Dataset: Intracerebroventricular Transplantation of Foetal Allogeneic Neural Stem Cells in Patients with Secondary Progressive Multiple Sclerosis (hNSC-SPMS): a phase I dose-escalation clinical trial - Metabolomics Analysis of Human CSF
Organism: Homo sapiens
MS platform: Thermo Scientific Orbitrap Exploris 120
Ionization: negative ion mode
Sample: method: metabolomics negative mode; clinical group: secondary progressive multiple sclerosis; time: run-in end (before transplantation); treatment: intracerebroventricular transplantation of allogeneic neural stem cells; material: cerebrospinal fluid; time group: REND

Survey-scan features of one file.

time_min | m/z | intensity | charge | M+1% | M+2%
0.63 | 367.2433 | 1.0e5 | - | - | -
0.63 | 498.3247 | 9.7e4 | - | - | -
0.63 | 344.0754 | 9.4e4 | - | - | -
0.63 | 307.1148 | 9.2e4 | - | - | -
0.63 | 624.6605 | 9.0e4 | - | - | -
0.63 | 113.0130 | 8.0e4 | - | - | -
0.63 | 204.0335 | 7.2e4 | - | - | -
0.63 | 500.3218 | 7.0e4 | - | - | -
0.63 | 872.0095 | 6.8e4 | - | - | -
0.63 | 191.0559 | 1.2e6 | 1 | 13 | -
0.63 | 171.0064 | 7.7e5 | - | - | -
0.63 | 147.0299 | 5.9e5 | 1 | 9 | -
0.63 | 142.9729 | 4.6e5 | - | - | -
0.63 | 96.9697 | 4.3e5 | - | - | -
0.63 | 241.0119 | 2.6e5 | - | - | -
0.63 | 195.8109 | 2.0e5 | - | - | -
0.63 | 838.6719 | 1.9e5 | 3 | 90 | -
0.63 | 873.3411 | 1.6e5 | - | - | -
0.63 | 89.9697 | 1.4e5 | - | - | -
0.63 | 835.3434 | 1.3e5 | - | - | -
0.63 | 356.9828 | 9.8e4 | - | - | -
0.63 | 732.0000 | 9.8e4 | - | - | -
0.63 | 660.6629 | 9.3e4 | - | - | -
0.63 | 606.3282 | 8.1e4 | - | - | -
0.63 | 177.8600 | 8.0e4 | - | - | -
0.63 | 261.0287 | 7.2e4 | - | - | -
0.63 | 353.0592 | 7.1e4 | - | - | -
0.63 | 127.8736 | 6.3e4 | - | - | -
0.64 | 838.0059 | 3.3e5 | 1 | 53 | 63
0.64 | 695.9981 | 2.4e5 | - | - | -
0.64 | 837.3400 | 2.2e5 | - | - | -
0.64 | 836.6746 | 2.0e5 | - | - | -
0.64 | 290.0882 | 1.7e5 | - | - | -
0.64 | 783.6721 | 1.6e5 | - | - | -
0.64 | 802.0053 | 1.6e5 | - | - | -
0.64 | 498.9903 | 1.6e5 | - | - | -
0.64 | 197.9732 | 1.5e5 | - | - | -
0.64 | 497.6592 | 1.3e5 | - | - | -
0.64 | 254.0783 | 1.2e5 | - | - | -
0.64 | 693.3361 | 1.1e5 | - | - | -
0.64 | 123.9493 | 1.1e5 | - | - | -
0.64 | 552.6588 | 9.4e4 | - | - | -
0.64 | 781.0086 | 8.6e4 | - | - | -
0.64 | 172.8293 | 8.3e4 | - | - | -
0.64 | 245.1143 | 7.3e4 | - | - | -
0.64 | 802.6709 | 6.2e4 | - | - | -
0.64 | 296.0380 | 4.9e5 | - | - | -
0.64 | 140.9759 | 4.3e5 | - | - | -
0.64 | 72.9431 | 3.0e5 | - | - | -
0.64 | 195.9760 | 2.7e5 | - | - | -
0.64 | 193.9790 | 2.6e5 | - | - | -
0.64 | 87.9726 | 2.5e5 | - | - | -
0.64 | 785.0014 | 1.7e5 | - | - | -
0.64 | 836.0093 | 1.6e5 | 1 | 74 | -
0.64 | 874.0072 | 1.3e5 | - | - | -
0.64 | 694.0011 | 1.3e5 | - | - | -
0.64 | 72.9931 | 1.3e5 | - | - | -
0.64 | 301.9826 | 1.1e5 | - | - | -
0.64 | 890.5106 | 1.1e5 | - | - | -
0.64 | 131.0350 | 1.1e5 | - | - | -
0.64 | 174.0170 | 1.0e5 | - | - | -
0.64 | 784.0041 | 9.9e4 | - | - | -
0.64 | 80.0016 | 7.5e4 | - | - | -
0.64 | 279.5665 | 6.6e4 | - | - | -
0.65 | 105.0194 | 7.7e5 | - | - | -
0.65 | 497.0929 | 7.6e5 | 1 | 34 | 54
0.65 | 70.9461 | 5.1e5 | - | - | -
0.65 | 365.2464 | 2.5e5 | - | - | -
0.65 | 248.9657 | 2.1e5 | - | - | -
0.65 | 197.0222 | 2.0e5 | - | - | -
0.65 | 288.7785 | 1.8e5 | - | - | -
0.65 | 199.0193 | 9.1e4 | - | - | -
0.65 | 262.7841 | 1.1e6 | - | - | -
0.65 | 204.8253 | 8.2e5 | - | - | -
0.65 | 202.8283 | 6.3e5 | - | - | -
0.65 | 184.9443 | 5.2e5 | - | - | -
0.65 | 206.8224 | 3.7e5 | - | - | -
0.65 | 571.1115 | 4.6e5 | 1 | 50 | 58
0.66 | 182.9472 | 6.7e5 | - | - | -
0.66 | 192.9885 | 3.1e5 | - | - | -
0.66 | 110.8990 | 2.8e5 | - | - | -
0.66 | 260.9791 | 5.9e5 | - | - | -
0.66 | 320.9348 | 5.2e5 | - | - | -
0.66 | 124.9914 | 5.0e5 | - | - | -
0.66 | 108.9020 | 4.0e5 | - | - | -
0.66 | 120.0316 | 2.8e5 | - | - | -
0.67 | 205.0175 | 6.7e5 | - | - | -
0.67 | 78.9189 | 5.7e5 | - | - | -
0.67 | 262.9761 | 3.5e5 | - | - | -
0.67 | 184.9599 | 1.2e6 | - | - | -
0.67 | 189.0405 | 1.1e6 | - | - | -
0.67 | 321.0181 | 1.0e6 | - | - | -
0.67 | 213.0171 | 8.6e5 | - | - | -
0.67 | 581.0431 | 7.9e5 | - | - | -
0.67 | 128.0353 | 6.3e5 | - | - | -
0.67 | 485.0242 | 5.5e5 | - | - | -
0.67 | 219.0454 | 5.4e5 | - | - | -
0.67 | 104.0353 | 3.2e5 | - | - | -
0.68 | 217.0483 | 1.2e6 | - | - | -
0.68 | 213.0493 | 1.0e6 | - | - | -
0.68 | 309.0681 | 1.0e6 | - | - | -
0.68 | 605.0042 | 9.4e5 | - | - | -
0.68 | 797.0419 | 8.8e5 | - | - | -
0.68 | 687.0072 | 8.5e5 | - | - | -
0.68 | 772.9970 | 7.5e5 | - | - | -
0.68 | 267.0724 | 6.1e5 | - | - | -
0.68 | 200.0541 | 6.0e5 | - | - | -
0.68 | 567.0064 | 5.4e5 | - | - | -
0.68 | 344.9792 | 5.3e5 | - | - | -
0.68 | 426.9823 | 3.9e5 | - | - | -
0.68 | 590.9887 | 3.8e5 | - | - | -
0.68 | 470.9876 | 3.7e5 | - | - | -
0.68 | 377.0553 | 3.7e5 | - | - | -
0.68 | 295.0523 | 3.6e5 | - | - | -
0.68 | 388.9844 | 3.6e5 | - | - | -
0.68 | 298.1144 | 3.3e5 | - | - | -
0.68 | 854.9997 | 2.9e5 | - | - | -
0.68 | 672.9912 | 2.5e5 | - | - | -
0.68 | 637.0804 | 2.1e5 | - | - | -
0.68 | 177.0404 | 9.9e5 | - | - | -
0.68 | 403.0834 | 8.9e5 | - | - | -
0.68 | 325.1254 | 8.6e5 | - | - | -
0.68 | 391.0712 | 7.5e5 | - | - | -
0.68 | 783.0256 | 6.6e5 | - | - | -
0.68 | 118.0510 | 5.9e5 | - | - | -
0.68 | 159.0300 | 5.8e5 | - | - | -
0.68 | 307.0647 | 5.5e5 | - | - | -
0.68 | 473.0742 | 5.5e5 | - | - | -
0.68 | 73.0295 | 5.0e5 | - | - | -
0.68 | 343.0622 | 4.5e5 | - | - | -
0.68 | 125.0244 | 4.3e5 | - | - | -
0.68 | 235.0201 | 3.8e5 | - | - | -
0.68 | 83.0251 | 3.7e5 | - | - | -
0.68 | 187.0378 | 3.3e5 | - | - | -
0.68 | 459.0586 | 3.1e5 | - | - | -
0.68 | 541.0616 | 2.1e5 | - | - | -
0.68 | 139.0013 | 1.7e5 | - | - | -
0.68 | 716.9968 | 1.5e5 | - | - | -
0.69 | 88.0404 | 1.2e6 | - | - | -
0.69 | 212.0652 | 1.1e6 | - | - | -
0.69 | 121.0506 | 5.8e5 | - | - | -
0.69 | 211.0823 | 3.8e5 | - | - | -
0.69 | 903.0059 | 2.7e5 | - | - | -
0.69 | 74.0248 | 2.4e5 | - | - | -
0.69 | 413.0532 | 2.4e5 | - | - | -
0.69 | 154.0622 | 1.2e6 | - | - | -
0.69 | 297.1191 | 1.0e6 | - | - | -
0.69 | 114.0561 | 1.0e6 | - | - | -
0.69 | 196.0591 | 8.1e5 | - | - | -
0.69 | 628.9657 | 4.3e5 | - | - | -
0.69 | 710.9685 | 2.7e5 | - | - | -
0.69 | 589.0719 | 2.5e5 | - | - | -
0.69 | 221.0667 | 1.8e5 | - | - | -
0.69 | 199.0588 | 1.1e6 | - | - | -
0.70 | 112.9880 | 1.2e6 | - | - | -
0.70 | 294.0935 | 1.2e6 | - | - | -
0.70 | 376.0965 | 1.1e6 | - | - | -
0.70 | 111.0088 | 9.8e5 | - | - | -
0.70 | 85.0295 | 8.7e5 | - | - | -
0.70 | 526.0872 | 8.5e5 | - | - | -
0.70 | 197.0431 | 8.2e5 | - | - | -
0.70 | 233.0303 | 6.9e5 | - | - | -
0.70 | 348.0652 | 6.5e5 | - | - | -
0.70 | 197.0681 | 5.9e5 | - | - | -
0.70 | 191.0197 | 4.6e5 | - | - | -
0.70 | 157.0871 | 4.4e5 | - | - | -
0.70 | 130.9442 | 4.0e5 | - | - | -
0.70 | 83.0139 | 2.8e5 | - | - | -
0.70 | 183.0274 | 2.4e5 | - | - | -
0.70 | 171.1026 | 2.1e5 | - | - | -
0.70 | 121.0295 | 1.5e5 | - | - | -
0.71 | 642.9811 | 1.3e6 | 1 | 17 | -
0.71 | 128.0046 | 7.7e5 | - | - | -
0.71 | 724.9843 | 7.5e5 | 1 | 23 | -
0.71 | 821.0026 | 5.9e5 | - | - | -
0.71 | 480.9905 | 4.8e5 | - | - | -
0.71 | 567.0272 | 4.3e5 | - | - | -
0.71 | 320.9712 | 4.0e5 | - | - | -
0.71 | 649.0294 | 3.3e5 | - | - | -
0.71 | 553.0118 | 2.9e5 | - | - | -
0.71 | 586.9551 | 2.5e5 | - | - | -
0.71 | 74.9619 | 2.2e5 | - | - | -
0.71 | 484.9773 | 2.2e5 | - | - | -
0.71 | 225.0244 | 2.2e5 | - | - | -
0.71 | 673.0280 | 2.1e5 | - | - | -
0.71 | 822.9822 | 1.9e5 | - | - | -
0.71 | 93.0207 | 1.4e5 | - | - | -
0.71 | 738.9998 | 1.2e6 | 1 | 20 | -
0.71 | 316.9843 | 8.2e5 | - | - | -
0.71 | 398.9874 | 6.2e5 | - | - | -
0.71 | 778.9923 | 5.8e5 | - | - | -
0.71 | 577.0098 | 5.1e5 | - | - | -
0.71 | 382.9560 | 5.0e5 | - | - | -
0.71 | 546.9625 | 5.0e5 | - | - | -
0.71 | 830.9487 | 4.4e5 | - | - | -
0.71 | 246.0747 | 4.2e5 | - | - | -
0.71 | 649.9891 | 4.1e5 | - | - | -
0.71 | 633.9561 | 3.6e5 | - | - | -
0.71 | 912.9513 | 3.4e5 | - | - | -
0.71 | 572.9587 | 3.3e5 | - | - | -
